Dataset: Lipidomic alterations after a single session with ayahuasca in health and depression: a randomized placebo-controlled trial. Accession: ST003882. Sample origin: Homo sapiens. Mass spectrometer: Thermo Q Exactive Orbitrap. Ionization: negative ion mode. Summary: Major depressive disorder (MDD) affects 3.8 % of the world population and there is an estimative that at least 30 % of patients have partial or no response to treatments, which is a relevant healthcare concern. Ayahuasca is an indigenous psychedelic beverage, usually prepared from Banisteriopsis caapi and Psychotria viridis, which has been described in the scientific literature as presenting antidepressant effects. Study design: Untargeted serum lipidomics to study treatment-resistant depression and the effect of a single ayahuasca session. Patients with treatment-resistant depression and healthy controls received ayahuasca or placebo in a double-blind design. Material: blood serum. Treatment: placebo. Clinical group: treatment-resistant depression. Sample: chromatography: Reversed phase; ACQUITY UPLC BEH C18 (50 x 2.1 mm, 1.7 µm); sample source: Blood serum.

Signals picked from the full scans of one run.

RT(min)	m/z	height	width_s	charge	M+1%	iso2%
1.42	374.920	8.4e4	23	-	-	-
1.42	255.124	7.9e4	10	-	-	-
1.43	352.938	1.3e5	11	-	-	-
1.43	459.203	8.6e4	13	-	-	-
1.44	144.028	1.6e5	15	-	-	-
1.44	536.250	1.1e5	4	-	-	-
1.44	336.894	7.5e4	16	-	-	-
1.45	689.177	1.5e5	4	-	-	-
1.45	233.978	1.2e5	64	-	-	-
1.45	509.231	1.2e5	4	-	-	-
1.48	753.189	1.3e5	4	-	-	-
1.48	418.326	8.7e4	55	-	-	-
1.48	123.056	7.2e4	45	-	-	-
1.49	188.898	1.5e5	51	-	-	-
1.49	147.963	1.5e5	50	-	-	-
1.49	1077.521	8.0e4	7	-	-	-
1.50	334.993	9.7e4	44	-	-	-
1.52	413.197	1.2e5	7	-	-	-
1.52	125.900	9.5e4	7	-	-	-
1.53	817.201	1.2e5	5	-	-	-
1.53	987.092	7.7e4	4	-	-	-
1.54	494.828	8.0e4	54	-	-	-
1.54	499.172	7.3e4	3	-	-	-
1.55	469.140	2.2e5	4	-	-	-
1.55	332.884	1.1e5	62	-	-	-
1.55	376.891	1.0e5	62	-	-	-
1.55	572.805	9.6e4	62	-	-	-
1.57	226.189	9.7e4	5	-	-	-
1.57	452.873	7.4e4	30	-	-	-
1.58	234.103	1.0e5	5	-	-	-
1.58	253.144	8.1e4	33	-	-	-
1.59	175.098	7.8e4	76	-	-	-
1.61	125.900	1.0e5	7	-	-	-
1.61	236.953	8.7e4	43	-	-	-
1.61	294.943	7.5e4	19	-	-	-
1.63	141.063	1.4e5	6	-	-	-
1.63	575.286	9.7e4	5	-	-	-
1.64	172.965	7.4e4	5	-	-	-
1.65	469.885	1.4e5	25	-	-	-
1.66	443.260	1.4e5	16	-	-	-
